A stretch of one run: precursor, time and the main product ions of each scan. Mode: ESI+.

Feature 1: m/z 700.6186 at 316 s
strong (>30%): 184.073
medium (5-30%): 683.559 517.421 146.984

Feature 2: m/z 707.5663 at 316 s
strong (>30%): 707.565
medium (5-30%): 648.494 524.501
weak (<5%): 518.495 500.469 184.075 705.413 494.496 186.074

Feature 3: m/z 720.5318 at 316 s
strong (>30%): 720.533
medium (5-30%): 518.495 500.481 691.000
weak (<5%): 500.502 650.419 184.073 680.439 718.265 461.789 680.419 662.416 370.260 280.261

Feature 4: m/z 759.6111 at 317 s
strong (>30%): 701.558 184.073
medium (5-30%): 759.610

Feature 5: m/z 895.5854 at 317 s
strong (>30%): 701.559
medium (5-30%): 184.073 895.589

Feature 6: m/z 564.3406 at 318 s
strong (>30%): 564.342 219.173 467.269 346.178
medium (5-30%): 260.165 356.973 260.178 203.151 312.941 361.252
weak (<5%): 195.041 370.292 346.203 262.257

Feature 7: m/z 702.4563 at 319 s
strong (>30%): 184.074
medium (5-30%): 185.076
weak (<5%): 125.000

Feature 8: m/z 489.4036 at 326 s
strong (>30%): 489.405
medium (5-30%): 59.067 166.109

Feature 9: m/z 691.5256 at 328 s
strong (>30%): 184.074 185.076
medium (5-30%): 186.078
weak (<5%): 673.554

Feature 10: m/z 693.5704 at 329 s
strong (>30%): 693.568 184.073
medium (5-30%): 185.076 186.078
weak (<5%): 187.084 219.174

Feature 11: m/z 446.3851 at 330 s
strong (>30%): 342.017 430.089 341.018 165.091 418.373
medium (5-30%): 139.077 290.286 147.069 430.103 428.363 73.049 307.294 166.098 207.036

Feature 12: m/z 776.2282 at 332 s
strong (>30%): 776.230 355.070 371.101
medium (5-30%): 445.120 429.089 281.051 341.019 741.197 503.107 267.000 223.064 297.083 519.139
weak (<5%): 415.036

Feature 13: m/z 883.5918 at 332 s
strong (>30%): 689.560 883.590
medium (5-30%): 184.073 823.529
weak (<5%): 450.304 825.552 825.613 786.522 355.073

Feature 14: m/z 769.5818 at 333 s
strong (>30%): 769.579
medium (5-30%): 184.073 586.517 710.417 710.516
weak (<5%): 709.418 711.540 310.315 710.450 162.954 710.486 311.313 586.425 575.471

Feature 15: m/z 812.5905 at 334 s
strong (>30%): 754.538
medium (5-30%): 184.073 752.520 794.598
weak (<5%): 627.533 569.443

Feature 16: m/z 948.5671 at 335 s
strong (>30%): 754.539 948.561
medium (5-30%): 184.074
weak (<5%): 754.593

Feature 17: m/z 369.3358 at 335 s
strong (>30%): 369.334 267.268
medium (5-30%): 85.067
weak (<5%): 85.105 57.073

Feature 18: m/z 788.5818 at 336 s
strong (>30%): 730.539
medium (5-30%): 184.074 594.482
weak (<5%): 605.461

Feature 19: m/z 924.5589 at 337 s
strong (>30%): 730.539 924.565
medium (5-30%): 184.073

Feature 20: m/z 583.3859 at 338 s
strong (>30%): 219.174 583.383
medium (5-30%): 371.054 195.035 389.064
weak (<5%): 565.078 116.969 371.071

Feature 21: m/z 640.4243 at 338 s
strong (>30%): 195.035 640.422 165.091
medium (5-30%): 429.370 623.313 116.968 623.345 566.243

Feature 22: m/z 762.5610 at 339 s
strong (>30%): 762.556
medium (5-30%): 184.074 621.486
weak (<5%): 573.488 579.490 704.513 703.489 756.563 704.565 476.311 125.000 185.076

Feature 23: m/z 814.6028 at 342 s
strong (>30%): 756.552
medium (5-30%): 755.461 184.074 631.471 814.606

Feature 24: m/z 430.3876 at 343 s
strong (>30%): 165.091 166.095
medium (5-30%): 206.129 219.137 163.111 205.123 176.124 164.114 178.100 177.094 192.110 164.082 173.135 384.181

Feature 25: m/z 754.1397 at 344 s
strong (>30%): 184.075 726.559 704.562 705.587 525.305 524.316 725.526
medium (5-30%): 185.086 478.333 744.450 124.999 620.449 502.499
weak (<5%): 419.249

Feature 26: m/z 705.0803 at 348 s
strong (>30%): 184.074
medium (5-30%): 185.076 125.000
weak (<5%): 686.566

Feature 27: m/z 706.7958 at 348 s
strong (>30%): 184.073 185.076 186.078
medium (5-30%): 187.081
weak (<5%): 688.575

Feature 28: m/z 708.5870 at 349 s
strong (>30%): 708.587 184.074
medium (5-30%): 185.076 186.079 187.082
weak (<5%): 567.469 125.001 188.079 593.509 185.108

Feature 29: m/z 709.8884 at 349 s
strong (>30%): 650.511 526.518
medium (5-30%): 496.504 184.075 502.508 186.076 185.076
weak (<5%): 526.538 187.076

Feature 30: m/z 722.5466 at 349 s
strong (>30%): 722.550
medium (5-30%): 502.499 693.024 520.511 682.453
weak (<5%): 720.281 462.795 280.269 184.073 652.433 308.302 433.262 135.114 264.269

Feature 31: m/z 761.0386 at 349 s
strong (>30%): 761.041 184.073
medium (5-30%): 478.333 756.544 520.505
weak (<5%): 703.561 682.430 524.305 526.324 184.094 125.001

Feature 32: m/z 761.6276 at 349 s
strong (>30%): 703.575 184.074
medium (5-30%): 761.628
weak (<5%): 524.323 683.470 524.297 185.075

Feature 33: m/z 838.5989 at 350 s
strong (>30%): 780.552
medium (5-30%): 184.073 838.600

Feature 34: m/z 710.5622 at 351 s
strong (>30%): 651.513
medium (5-30%): 527.522 185.073 184.074 650.493 502.498
weak (<5%): 186.077

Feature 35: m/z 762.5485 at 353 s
strong (>30%): 762.546 621.489
medium (5-30%): 184.073 704.571 502.315
weak (<5%): 341.311 478.364 125.006 726.554 185.075 600.510

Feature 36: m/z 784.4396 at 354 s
strong (>30%): 184.073
medium (5-30%): 185.076 782.567 186.077
weak (<5%): 782.081 125.000

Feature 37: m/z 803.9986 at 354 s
strong (>30%): 745.560 184.073
medium (5-30%): 620.472 744.444 185.078 745.486
weak (<5%): 745.596 744.556 186.079

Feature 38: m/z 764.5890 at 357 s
strong (>30%): 184.073 623.505 706.541
medium (5-30%): 337.273 579.532
weak (<5%): 185.075 125.002

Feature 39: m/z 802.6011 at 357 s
strong (>30%): 744.555 619.469 743.459
medium (5-30%): 184.073 219.173 220.179 597.498 146.981
weak (<5%): 785.507 799.989

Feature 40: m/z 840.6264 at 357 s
strong (>30%): 782.569
medium (5-30%): 184.073
weak (<5%): 653.550

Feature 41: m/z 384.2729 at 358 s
strong (>30%): 384.273 375.267 162.948
medium (5-30%): 118.922 222.022 262.255 292.310
weak (<5%): 322.245 180.957 86.103 91.058 354.739 184.075 264.271

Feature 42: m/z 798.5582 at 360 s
strong (>30%): 798.568
medium (5-30%): 184.074 739.490
weak (<5%): 615.467 794.590 740.545 739.514 615.516 125.003 377.263 615.496 603.543 185.075

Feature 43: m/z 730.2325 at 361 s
strong (>30%): 184.073
medium (5-30%): 711.579 727.247 185.074
weak (<5%): 125.000 727.302

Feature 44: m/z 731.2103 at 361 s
strong (>30%): 184.073
medium (5-30%): 185.077
weak (<5%): 712.569 124.999

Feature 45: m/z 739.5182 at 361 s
strong (>30%): 598.493 680.502
medium (5-30%): 556.511 184.074
weak (<5%): 186.075 597.490

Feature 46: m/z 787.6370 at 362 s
strong (>30%): 184.073
medium (5-30%): 624.513 729.570

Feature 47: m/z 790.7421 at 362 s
strong (>30%): 732.551 184.073
medium (5-30%): 649.518 369.351
weak (<5%): 649.566 404.403 730.224

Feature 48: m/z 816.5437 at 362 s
strong (>30%): 184.074 806.579 808.565 807.577 807.605 808.602
medium (5-30%): 633.500 184.090 757.477 185.076 809.572 806.550 186.076 809.606

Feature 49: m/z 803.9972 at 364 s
strong (>30%): 184.074
medium (5-30%): 185.078 782.582
weak (<5%): 124.999

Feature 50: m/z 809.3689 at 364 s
strong (>30%): 184.073 185.076
medium (5-30%): 186.078 806.568 125.000
weak (<5%): 807.005

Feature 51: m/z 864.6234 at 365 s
strong (>30%): 806.570
medium (5-30%): 184.073 864.624
weak (<5%): 540.532

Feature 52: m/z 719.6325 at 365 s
strong (>30%): 184.073 185.076
medium (5-30%): 186.077
weak (<5%): 701.593 125.000

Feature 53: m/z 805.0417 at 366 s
strong (>30%): 184.074
medium (5-30%): 805.051 745.477 125.002 764.564 185.079
weak (<5%): 621.463 621.483

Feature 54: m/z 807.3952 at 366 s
strong (>30%): 184.074
medium (5-30%): 185.076
weak (<5%): 125.001 805.014

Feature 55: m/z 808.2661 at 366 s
strong (>30%): 184.074
medium (5-30%): 185.076 125.001
weak (<5%): 805.014

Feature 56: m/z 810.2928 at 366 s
strong (>30%): 184.073
medium (5-30%): 185.075 808.579 186.078 806.573 807.607 807.570 806.957 794.569
weak (<5%): 187.082 807.007 125.000

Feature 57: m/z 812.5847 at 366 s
strong (>30%): 812.578
medium (5-30%): 184.072 629.499 185.079 186.080 627.535 497.268 623.495 184.088 753.469
weak (<5%): 623.516 795.415 627.554

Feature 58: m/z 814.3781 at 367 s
strong (>30%): 685.921 478.334 550.330 673.516 526.330 551.334
medium (5-30%): 527.326 479.330 367.205 343.192 685.982
weak (<5%): 478.245

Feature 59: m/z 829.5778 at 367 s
strong (>30%): 770.480 646.486
medium (5-30%): 645.481 624.501 826.903 826.947 184.075
weak (<5%): 769.468 146.982 513.255 769.488

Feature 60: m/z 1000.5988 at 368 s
strong (>30%): 806.565
medium (5-30%): 1000.596 184.074

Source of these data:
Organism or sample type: Homo sapiens
Study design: Plasma from obese breast cancer survivors in a clinical weight loss study (low carbohydrate or low fat diet) was profiled by LC-MS, alongside rat plasma and mammary fat pad tissue from a parallel weight loss model.
Sample: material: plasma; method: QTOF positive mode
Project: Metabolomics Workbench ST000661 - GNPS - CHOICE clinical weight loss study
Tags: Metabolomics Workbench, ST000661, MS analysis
